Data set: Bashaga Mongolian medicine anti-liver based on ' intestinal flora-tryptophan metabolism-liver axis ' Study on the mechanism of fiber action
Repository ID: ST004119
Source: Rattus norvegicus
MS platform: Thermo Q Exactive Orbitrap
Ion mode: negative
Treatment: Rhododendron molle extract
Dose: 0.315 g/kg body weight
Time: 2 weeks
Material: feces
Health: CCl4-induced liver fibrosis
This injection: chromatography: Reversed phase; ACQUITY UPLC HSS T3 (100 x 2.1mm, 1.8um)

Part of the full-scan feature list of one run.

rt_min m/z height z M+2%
4.22 213.112 2.4e5 - -
4.22 543.263 2.3e5 - -
4.22 499.236 9.2e4 - -
4.26 486.271 5.5e5 1 -
4.26 234.113 5.4e5 - -
4.26 570.317 4.6e5 - -
4.26 433.259 4.1e5 1 -
4.26 611.344 3.7e5 1 -
4.26 491.263 3.5e5 - -
4.26 449.254 3.5e5 - -
4.26 496.274 3.2e5 1 -
4.26 459.252 3.1e5 - -
4.26 499.292 3.1e5 - -
4.26 399.184 2.9e5 - -
4.26 466.266 2.8e5 - -
4.26 539.268 2.2e5 - -
4.26 360.145 1.8e5 - -
4.26 511.273 1.7e5 - -
4.26 565.247 1.7e5 - -
4.26 809.300 1.7e5 - -
4.26 795.322 1.7e5 - -
4.26 541.283 1.6e5 - -
4.26 355.212 1.5e5 - -
4.26 309.170 1.4e5 - -
4.26 493.280 1.3e5 - -
4.26 401.200 1.2e5 - -
4.26 441.297 9.7e4 - -
4.26 554.210 7.3e4 - -
4.30 646.213 5.3e5 - -
4.30 379.249 5.3e5 - -
4.30 419.243 4.5e5 - -
4.30 477.286 3.8e5 - -
4.30 435.274 3.7e5 - -
4.30 408.224 2.9e5 - -
4.30 379.176 2.4e5 - -
4.30 401.233 2.0e5 - -
4.30 421.226 2.0e5 - -
4.30 399.147 1.9e5 - -
4.30 481.280 1.7e5 - -
4.30 350.205 1.5e5 - -
4.30 425.254 1.5e5 - -
4.30 436.255 1.3e5 - -
4.30 509.257 1.0e5 - -
4.30 483.296 8.1e4 - -
4.30 555.317 6.6e4 - -
4.33 491.301 5.1e5 - -
4.33 514.284 3.6e5 - -
4.33 467.231 2.4e5 - -
4.33 403.215 1.3e5 - -
4.33 347.114 9.4e4 - -
4.37 523.327 4.3e5 - -
4.37 425.302 4.3e5 - -
4.37 361.286 3.9e5 - -
4.37 347.151 3.2e5 - -
4.37 520.327 2.8e5 - -
4.37 293.139 2.8e5 - -
4.37 519.297 2.1e5 - -
4.37 625.191 1.2e5 - -
4.37 554.341 9.8e4 - -
4.37 162.055 9.6e4 - -
4.37 303.127 5.7e4 - -
4.40 429.333 4.4e5 - -
4.40 492.257 4.0e5 1 -
4.40 507.204 3.9e5 - -
4.40 413.163 3.0e5 - -
4.40 499.307 2.7e5 - -
4.40 537.176 2.1e5 - -
4.40 311.186 1.6e5 - -
4.40 837.296 1.3e5 - -
4.40 595.182 1.2e5 - -
4.40 467.301 8.1e4 - -
4.40 396.247 7.8e4 - -
4.40 536.287 6.6e4 - -
4.44 193.089 3.3e5 - -
4.44 225.113 2.8e5 - -
4.44 831.561 2.7e5 1 -
4.44 548.285 2.4e5 - -
4.44 316.116 2.1e5 - -
4.44 471.275 1.6e5 - -
4.44 468.259 1.5e5 - -
4.44 349.168 1.3e5 - -
4.44 853.327 1.3e5 - -
4.44 408.239 1.2e5 - -
4.44 569.369 1.1e5 - -
4.44 403.140 9.8e4 - -
4.44 425.185 7.4e4 - -
4.44 535.273 6.7e4 - -
4.48 533.311 5.5e5 1 -
4.48 497.348 5.3e5 1 -
4.48 353.233 4.8e5 - -
4.48 347.186 4.3e5 - -
4.48 243.899 3.5e5 - -
4.48 355.249 2.8e5 - -
4.48 489.286 2.7e5 1 -
4.48 539.358 1.7e5 - -
4.48 807.284 1.5e5 - -
4.48 910.612 1.3e5 - -
4.48 278.606 1.2e5 - -
4.48 245.048 1.2e5 - -
4.48 371.153 1.1e5 - -
4.48 503.265 9.5e4 - -
4.48 255.822 9.3e4 - -
4.48 225.926 7.9e4 - -
4.48 457.280 7.6e4 - -
4.48 580.312 7.4e4 - -
4.51 343.119 4.1e5 - -
4.51 473.256 3.4e5 - -
4.51 552.318 3.1e5 - -
4.51 307.145 1.8e5 - -
4.51 465.286 1.7e5 - -
4.51 333.137 1.2e5 - -
4.51 463.270 8.8e4 - -
4.51 566.296 7.0e4 - -
4.55 448.306 4.0e5 - -
4.55 401.928 3.8e5 - -
4.55 403.925 3.8e5 - -
4.55 613.218 3.1e5 - -
4.55 214.144 2.9e5 - -
4.55 506.348 1.3e5 - -
4.55 447.275 1.2e5 - -
4.55 407.156 8.0e4 - -
4.55 451.198 7.5e4 - -
4.58 462.322 5.2e5 1 -
4.58 493.317 4.2e5 - -
4.58 337.155 4.0e5 - -
4.58 596.192 2.7e5 - -
4.58 545.279 2.5e5 - -
4.58 434.239 2.3e5 - -
4.58 445.114 2.0e5 - -
4.58 324.132 1.9e5 - -
4.58 183.138 1.7e5 - -
4.58 492.304 1.7e5 - -
4.58 237.112 1.6e5 - -
4.58 537.253 1.6e5 - -
4.58 474.294 1.5e5 - -
4.58 520.336 1.4e5 - -
4.58 473.275 1.2e5 - -
4.58 521.259 1.1e5 - -
4.62 373.169 5.4e5 - -
4.62 487.342 5.1e5 1 -
4.62 528.317 4.8e5 - -
4.62 813.551 3.9e5 1 -
4.62 525.343 3.1e5 1 -
4.62 377.200 3.0e5 - -
4.62 537.236 2.0e5 - -
4.62 615.281 1.6e5 - -
4.62 873.608 1.6e5 - -
4.62 895.591 1.5e5 - -
4.62 523.273 1.5e5 - -
4.62 441.194 1.4e5 - -
4.62 439.179 1.3e5 - -
4.62 417.249 1.2e5 - -
4.62 451.306 1.2e5 - -
4.62 425.291 1.2e5 - -
4.66 491.119 5.2e5 - -
4.66 248.129 3.8e5 - -
4.66 224.803 3.6e5 - -
4.66 135.970 3.6e5 - -
4.66 128.009 3.2e5 - -
4.66 507.332 2.9e5 - -
4.66 909.608 2.8e5 - -
4.66 941.509 2.7e5 - -
4.66 627.244 2.7e5 - -
4.66 611.212 2.6e5 - -
4.66 550.300 2.5e5 - -
4.66 345.137 2.5e5 - -
4.66 395.244 2.4e5 - -
4.66 509.348 2.4e5 1 -
4.66 513.288 2.1e5 - -
4.66 505.354 1.8e5 - -
4.66 226.801 1.7e5 - -
4.66 674.208 1.6e5 - -
4.66 568.121 1.5e5 - -
4.66 357.228 1.5e5 - -
4.66 823.316 1.3e5 - -
4.66 417.264 1.1e5 - -
4.66 367.177 8.2e4 - -
4.69 793.305 2.1e5 1 -
4.69 419.280 1.8e5 - -
4.69 525.288 1.7e5 - -
4.69 329.106 1.2e5 - -
4.69 462.295 1.1e5 - -
4.69 433.223 9.8e4 - -
4.69 345.171 8.3e4 - -
4.73 565.248 3.3e5 - -
4.73 547.294 2.6e5 - -
4.73 379.249 2.5e5 - -
4.73 403.189 1.8e5 - -
4.73 617.298 1.3e5 - -
4.73 571.348 5.6e4 - -
4.76 482.287 5.8e5 1 -
4.76 763.295 5.2e5 1 -
4.76 597.234 3.3e5 - -
4.76 459.275 2.9e5 1 -
4.76 581.202 2.8e5 1 -
4.76 437.302 2.6e5 - -
4.76 566.285 2.4e5 - -
4.76 316.135 2.2e5 - -
4.76 507.273 1.8e5 1 -
4.76 321.170 1.7e5 - -
